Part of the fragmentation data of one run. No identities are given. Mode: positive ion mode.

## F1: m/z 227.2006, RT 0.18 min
# ProductMz	INTENSITY
227.1987	999
209.1632	97
100.1112	86
199.0730	27
206.8078	23
127.8852	19
113.0650	17
78.0686	16
92.0894	16
63.9467	16
188.8865	15
62.0865	15
68.8867	15
76.9545	14
169.8214	14

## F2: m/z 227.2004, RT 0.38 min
# ProductMz	INTENSITY
227.1998	999
100.1116	113
209.1647	94
185.0958	29
199.0740	21
171.1177	18
85.0287	18
55.0368	18
199.1097	17
70.0723	17
111.1461	16
180.1693	16
50.0536	15
60.9396	14

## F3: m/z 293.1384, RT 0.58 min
# ProductMz	INTENSITY
80.9473	999
82.9444	310
293.1356	233
164.9201	53

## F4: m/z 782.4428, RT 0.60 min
# ProductMz	INTENSITY
256.8199	999
254.8228	590
258.8168	377
314.7783	333
198.8615	282
372.7367	282
80.9473	270
196.8644	241
374.7328	228
316.7751	199
432.6912	130
312.7812	128
430.6947	114
82.9443	84
370.7400	84
200.8584	64
138.9058	43
376.7279	43

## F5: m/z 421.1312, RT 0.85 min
# ProductMz	INTENSITY
341.1168	999
421.1272	894
403.1134	74
331.0980	67

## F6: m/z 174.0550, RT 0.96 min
# ProductMz	INTENSITY
174.0545	999
146.0595	10

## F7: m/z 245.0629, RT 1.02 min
# ProductMz	INTENSITY
245.0624	999
230.0887	21
187.0570	19
132.0648	17
203.1027	14
199.1104	7
227.1058	7
181.0978	6
86.0963	6
186.1002	5

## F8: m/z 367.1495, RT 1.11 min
# ProductMz	INTENSITY
367.1508	999
230.0802	985
247.1069	518
229.0963	483
332.1115	436
350.1217	273
349.1020	268
188.0696	250
144.0802	224
349.1401	217
202.0854	210
258.1115	200
314.1005	191
156.0802	150
276.1219	140
331.1287	128
284.0903	119
321.1080	118

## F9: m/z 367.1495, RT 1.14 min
# ProductMz	INTENSITY
230.0801	999
367.1509	965
247.1067	553
229.0962	472
332.1112	427
350.1214	264
188.0697	262
202.0853	240
258.1113	234
349.1068	232
349.1334	221
144.0802	215
156.0798	154
314.1010	153
276.1213	145
284.0904	140
331.1285	117
205.0963	115

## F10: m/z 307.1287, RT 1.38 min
# ProductMz	INTENSITY
307.1299	999
289.1193	107
289.0828	26
245.1270	17
261.1244	17
261.0891	16
243.0848	11
279.1357	10
185.1378	10
263.1399	10
290.1043	9
263.1039	9
246.1124	7
289.1537	7
248.9439	6
271.1090	6
217.1009	5
262.1078	5

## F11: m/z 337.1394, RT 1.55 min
# ProductMz	INTENSITY
337.1402	999
319.1288	226
319.0924	75
291.0981	38
301.1188	31
291.1353	22
320.1130	21
277.1172	17
320.0752	17
273.1225	16
263.1041	15
273.0858	14
305.1151	14
275.1021	14
301.0811	14
275.1403	14
185.0928	13
293.1132	13

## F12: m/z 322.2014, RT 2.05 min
# ProductMz	INTENSITY
322.1996	999
304.1188	25
304.0814	20
276.0836	13
305.1128	9
276.1202	8
277.1163	8
304.1574	5
258.0754	5
258.1133	5

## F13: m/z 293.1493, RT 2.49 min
# ProductMz	INTENSITY
293.1505	999
275.1395	182
275.1031	51
231.1488	36
249.1589	35
247.1450	18
247.1118	17
261.1220	14
249.1242	13
276.0862	11
265.1195	11
276.1199	10
248.1272	9
248.0917	9
231.1156	9
257.1292	8
167.0809	7
251.1051	6

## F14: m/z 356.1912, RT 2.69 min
# ProductMz	INTENSITY
356.1918	999
78.1003	46

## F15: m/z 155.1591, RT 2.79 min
# ProductMz	INTENSITY
155.1586	999
121.0976	721
92.0600	263
91.0538	150

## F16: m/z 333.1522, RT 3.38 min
# ProductMz	INTENSITY
333.1512	999
275.1459	14

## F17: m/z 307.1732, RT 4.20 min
# ProductMz	INTENSITY
185.1361	999
307.1728	707
186.1395	79

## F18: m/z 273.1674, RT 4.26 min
# ProductMz	INTENSITY
273.1682	999
196.1693	19
239.1750	17
256.2021	12
255.2174	8
70.0648	8
227.1063	5
113.0705	5

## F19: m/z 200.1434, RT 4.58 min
# ProductMz	INTENSITY
200.1430	999
177.0696	12

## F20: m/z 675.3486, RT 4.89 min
# ProductMz	INTENSITY
675.3471	999
176.1067	245
601.3469	237
602.3500	94
177.1104	33
234.1119	29
206.1171	27
603.3499	14

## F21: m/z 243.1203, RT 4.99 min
# ProductMz	INTENSITY
243.1189	999
243.0836	144
243.1783	45

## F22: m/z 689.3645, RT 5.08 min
# ProductMz	INTENSITY
689.3626	999
190.1222	256
615.3619	219
248.1274	206
220.1325	102
616.3638	45
307.1641	27
191.1263	26
249.1299	24
221.1372	11
81.9434	9
89.8795	9

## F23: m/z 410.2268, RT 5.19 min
# ProductMz	INTENSITY
392.2160	999
410.2256	175
393.2189	118
354.2418	50

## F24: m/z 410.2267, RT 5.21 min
# ProductMz	INTENSITY
392.2160	999
410.2261	642
354.2420	46

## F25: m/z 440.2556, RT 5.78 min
# ProductMz	INTENSITY
408.2290	999
375.0392	132
396.2486	121
142.9706	98
158.8551	91
201.8602	90
80.9776	89
211.8264	86
271.2724	86
114.9584	86
145.9121	81
340.0062	81
128.9901	81

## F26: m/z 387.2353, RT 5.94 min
# ProductMz	INTENSITY
387.2344	999
369.1904	6

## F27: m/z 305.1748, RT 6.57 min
# ProductMz	INTENSITY
305.1785	999
287.1631	331
259.1683	160
245.1518	120
269.1529	89
151.0748	87
259.1308	77
247.1315	73
245.1162	72
241.1577	70
287.1277	63
227.1418	56
287.1984	52
231.1001	48
217.1216	47
277.1772	47
189.1262	45
203.1061	42

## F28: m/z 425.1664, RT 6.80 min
# ProductMz	INTENSITY
207.0909	999
365.1480	264
235.0970	202
192.0802	173
173.0648	113
383.1582	84
379.1486	78
323.1376	75
231.1372	70
341.1612	66
147.0436	50
208.0946	49
407.1548	48
258.1013	46
209.0973	35

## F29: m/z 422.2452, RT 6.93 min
# ProductMz	INTENSITY
390.2182	999
422.2425	227
146.0916	61
354.2415	47

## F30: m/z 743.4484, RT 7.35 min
# ProductMz	INTENSITY
743.4451	999
725.4330	229
707.4290	68
212.1623	27
726.4231	24
689.3977	18
252.1954	17
188.1483	16
682.2587	12
671.3947	12
511.2198	12
307.1467	11
300.0405	11
625.9723	11
285.3123	11
707.5456	11
184.9465	10
179.9502	10

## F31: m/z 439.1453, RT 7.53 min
# ProductMz	INTENSITY
207.0910	999
235.0972	645
180.0802	119
190.0646	102
205.0547	62
377.2294	56
206.0836	52
208.0945	49
421.2223	39
209.0982	35
236.1004	32
178.0771	30

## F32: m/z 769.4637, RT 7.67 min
# ProductMz	INTENSITY
769.4612	999
709.4399	471
710.4433	259
691.4291	123
692.4352	59
751.4480	56
673.4190	32
752.4559	31
711.4445	21

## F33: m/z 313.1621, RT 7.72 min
# ProductMz	INTENSITY
313.1599	999
295.1712	29
285.1471	27
149.0225	15
267.1729	12
177.0550	9
257.0044	9
255.1577	7
211.1479	7
255.1359	7
295.1336	7
187.0578	7
267.1383	7
253.1591	6
253.1223	6
295.2056	6
243.1373	5

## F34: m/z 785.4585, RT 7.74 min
# ProductMz	INTENSITY
785.4545	999
725.4335	683
726.4372	435
707.4229	245
708.4271	162
767.4478	117
768.4482	78
689.4118	73
690.4120	51
671.4046	35
98.0963	22

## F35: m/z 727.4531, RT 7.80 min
# ProductMz	INTENSITY
727.4506	999
709.4388	119
710.4424	58
691.4244	23
184.0737	8
380.7829	7
692.1119	5

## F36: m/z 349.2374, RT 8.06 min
# ProductMz	INTENSITY
257.1892	999
215.1787	756
229.1942	459
239.1787	388
275.1996	291
173.1319	263
331.2272	213
159.1163	190
213.1631	152
185.0952	150
203.1061	149
331.1907	130
95.0848	129
217.1205	126
199.1112	124
147.1167	117
201.1266	116
109.1005	116

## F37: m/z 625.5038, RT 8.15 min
# ProductMz	INTENSITY
349.1809	999
470.8917	776
266.1486	738
470.6932	547
417.1800	527
499.4192	522
579.4622	503
82.0811	475
202.8734	474
345.8943	461
464.3356	454
319.0738	450
75.9930	437
262.2956	437
161.0184	402

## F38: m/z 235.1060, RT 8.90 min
# ProductMz	INTENSITY
235.1056	999
151.0386	476
111.0532	181
152.0419	16

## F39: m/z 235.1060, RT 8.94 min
# ProductMz	INTENSITY
235.1053	999
151.0383	447
111.0530	164

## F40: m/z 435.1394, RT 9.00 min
# ProductMz	INTENSITY
412.1225	999
430.1334	742
407.1169	541
112.1115	443
417.3184	173
435.1418	169
389.1066	141
394.1114	116
416.3154	106
113.1149	75
257.0619	44
243.0462	43
95.0850	34

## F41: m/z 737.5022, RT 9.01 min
# ProductMz	INTENSITY
737.4991	999
184.0739	8
104.1064	5

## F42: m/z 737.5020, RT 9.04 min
# ProductMz	INTENSITY
737.4995	999
104.1061	5

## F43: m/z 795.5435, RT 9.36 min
# ProductMz	INTENSITY
795.5411	999
104.1068	14
184.0728	11
357.1463	7
132.1016	6

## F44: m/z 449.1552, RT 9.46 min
# ProductMz	INTENSITY
426.1379	999
421.1327	844
444.1487	785
403.1217	212
449.1539	204
408.1257	127
383.0949	55
385.1107	34

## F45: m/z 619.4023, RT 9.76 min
# ProductMz	INTENSITY
619.3998	999
184.0725	225
195.0018	10

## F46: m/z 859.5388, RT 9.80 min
# ProductMz	INTENSITY
859.5350	999
184.0722	16
104.1060	15

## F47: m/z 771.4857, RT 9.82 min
# ProductMz	INTENSITY
771.4828	999
771.6032	30
771.6567	28

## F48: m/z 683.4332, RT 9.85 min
# ProductMz	INTENSITY
683.4312	999
683.5773	33
683.5318	32

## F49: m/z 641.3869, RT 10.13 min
# ProductMz	INTENSITY
641.3848	999
469.2754	597
413.1766	245
285.2412	79
89.0577	78
133.0835	69
470.2774	35
465.3141	35
211.2054	30
85.0991	22
447.2921	21
195.0964	19
71.0839	18

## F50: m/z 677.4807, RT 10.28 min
# ProductMz	INTENSITY
677.4781	999
184.0726	126
185.0765	14
291.2300	7
247.2048	6
89.0590	5
87.0434	5

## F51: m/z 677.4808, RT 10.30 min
# ProductMz	INTENSITY
677.4787	999
184.0726	722
185.0762	106

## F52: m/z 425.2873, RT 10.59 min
# ProductMz	INTENSITY
425.2897	999
407.3350	106
407.2901	96
109.1008	70
123.1164	69
95.0848	59
121.1009	53
393.2790	51
149.1319	50
147.1156	50
173.0963	47
81.0699	46
135.1169	45
107.0856	45
69.0699	44
137.1324	42
163.1484	41
251.1798	40

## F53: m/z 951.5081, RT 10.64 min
# ProductMz	INTENSITY
677.3103	999
405.1347	813
515.2598	649
951.5043	642
347.0931	262
789.4468	126
467.2030	90
365.1040	66
243.0841	58
199.9031	38
91.0388	37
385.4219	36
108.8532	35
145.0490	35
453.2320	34
348.1918	34
247.0659	33
599.4961	32

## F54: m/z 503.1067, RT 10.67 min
# ProductMz	INTENSITY
299.0593	999
167.0550	783
473.2299	498
335.1800	379
344.9740	375
488.2168	335
324.2863	319
91.0566	311
281.0483	204
415.0323	186
400.3166	184
89.0596	183
186.1026	181
353.6518	168
446.2607	162
161.1914	161
149.0433	156
96.0875	151

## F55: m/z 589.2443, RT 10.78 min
# ProductMz	INTENSITY
589.2385	999
545.2497	162
529.2181	115
513.2233	106
544.2403	81
528.2090	64
512.2142	64
485.2283	62
484.2206	56
546.2561	51
530.2228	34
514.2312	33
486.2354	28
483.2132	20
502.2308	14
501.2217	14
511.2082	13
543.2366	10

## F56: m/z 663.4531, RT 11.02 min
# ProductMz	INTENSITY
663.4615	999
375.7235	47
293.1577	44
149.9930	35
187.1031	32
603.9960	30
326.6903	30
399.2040	30
109.9947	29
362.8008	27

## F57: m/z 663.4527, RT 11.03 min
# ProductMz	INTENSITY
663.4569	999
492.0821	29
641.6545	28
567.3831	27
286.7802	26
51.0790	26
359.9191	26
68.8940	25
274.9208	25
157.0034	25
659.3133	25
142.1104	24
251.1714	23
65.9634	23

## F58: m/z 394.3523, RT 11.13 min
# ProductMz	INTENSITY
394.3563	999
158.9869	472
383.9977	465
277.0093	194
376.3088	184
133.0856	177
110.1033	175
216.9838	166
231.7890	159
105.9107	157
190.2059	154
111.8531	154
308.3321	153
132.9722	152
226.1676	147
81.0832	143
229.1410	135
283.0988	135

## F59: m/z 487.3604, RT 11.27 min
# ProductMz	INTENSITY
487.3593	999
473.1919	5

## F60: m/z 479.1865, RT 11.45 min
# ProductMz	INTENSITY
474.1796	999
451.1639	609
260.1060	542
274.1214	488
246.0903	302
456.1702	253
316.1676	231
261.1134	223
275.1292	202
479.1823	157
395.1167	154
288.1371	136
191.0357	132
301.0016	131
339.0554	121
247.0983	108
469.1741	103
327.0539	99

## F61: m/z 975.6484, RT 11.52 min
# ProductMz	INTENSITY
529.3952	999
699.5265	512
975.6425	341
469.2379	215
785.5582	139
299.1084	135
331.2717	121
639.3666	100
871.5768	74
543.4059	36

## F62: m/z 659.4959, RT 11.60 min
# ProductMz	INTENSITY
659.4943	999
359.3017	829
557.4263	599
558.4298	161
360.3098	107
617.4846	63
405.3076	62
295.1866	54
449.2596	43
515.4136	31

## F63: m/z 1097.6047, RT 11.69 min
# ProductMz	INTENSITY
560.2960	999
559.2922	600
561.2984	578

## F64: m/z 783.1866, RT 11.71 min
# ProductMz	INTENSITY
783.1833	999
557.3731	30
93.0360	11
325.2307	10
84.9258	10
317.1469	10
273.1439	10
559.3247	9
200.1828	9
407.7984	9
83.0303	9
486.1958	9
298.7994	9
76.9370	9
121.1339	9
653.0756	9
411.0364	9
202.9041	9

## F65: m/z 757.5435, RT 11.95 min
# ProductMz	INTENSITY
757.5448	999
531.3510	102
330.3118	85
110.1076	66
285.2391	60
543.4985	60
454.6781	60
113.9706	57
92.9555	57
279.9963	55
120.1528	51
294.7828	50
59.0212	46
54.0415	42

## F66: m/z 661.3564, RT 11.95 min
# ProductMz	INTENSITY
421.2658	999
574.4399	619
489.3488	485
405.2212	436
128.0314	303
142.9371	262
541.4036	260
467.3696	224
195.0983	162
556.4243	154
463.4449	153
618.9750	151
435.7686	149
299.1928	147
149.1921	142
263.2599	140
221.8847	131
484.7773	130

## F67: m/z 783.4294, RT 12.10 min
# ProductMz	INTENSITY
555.2183	999
783.4260	429
556.2224	135
270.9846	103
273.1787	89
329.0269	38

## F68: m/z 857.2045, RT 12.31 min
# ProductMz	INTENSITY
857.2009	999
631.4161	189
629.4058	120
298.1863	119
371.2171	88
285.0393	56
327.3089	55
104.9642	54
642.5981	53
240.2505	52
521.9880	51
233.9193	50
267.7640	49
112.0974	49
58.9359	41

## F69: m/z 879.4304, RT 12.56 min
# ProductMz	INTENSITY
603.2184	999
879.4232	452
321.1782	197
270.9851	174
329.0278	124
577.2021	83
501.2775	39

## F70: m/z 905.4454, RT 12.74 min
# ProductMz	INTENSITY
603.2189	999
629.2338	428
905.4405	396
270.9853	261
329.0273	194
347.1949	190
321.1781	119
288.9973	54
527.2938	39
174.0311	37

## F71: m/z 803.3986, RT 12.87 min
# ProductMz	INTENSITY
555.2188	999
575.1871	945
803.3958	847
270.9849	236
293.1462	143
273.1787	96
329.0255	84
763.3471	41
405.0105	38

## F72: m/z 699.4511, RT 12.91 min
# ProductMz	INTENSITY
699.4486	999
698.9859	36
698.4833	33

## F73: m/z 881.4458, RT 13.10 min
# ProductMz	INTENSITY
603.2186	999
605.2343	713
881.4411	589
270.9849	334
604.2218	252
329.0266	207
323.1942	197
606.2372	194
321.1788	156
579.2193	49
288.9950	48

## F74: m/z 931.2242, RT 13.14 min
# ProductMz	INTENSITY
931.2192	999
414.9830	33
920.5311	32
160.8239	31
231.1365	31
511.3321	30
402.6502	29
98.9785	28
136.1194	27
693.4054	27
70.0803	26
351.2474	26
123.8646	26

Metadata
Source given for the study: environmental samples
Instrument: LTQ Orbitrap Elite
Preparation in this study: Water extracted by PPL solid-phase extraction; aerosol collected on quartz fiber filters and extracted; LC-MS/MS in positive mode on LTQ Orbitrap Elite.
Setting: surf zone
Latitude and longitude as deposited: 32.54 N, 117.13 W
Method: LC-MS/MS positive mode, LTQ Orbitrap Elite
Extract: PPL solid-phase extraction
Material: seawater or river water
Site: Border Field
Dataset: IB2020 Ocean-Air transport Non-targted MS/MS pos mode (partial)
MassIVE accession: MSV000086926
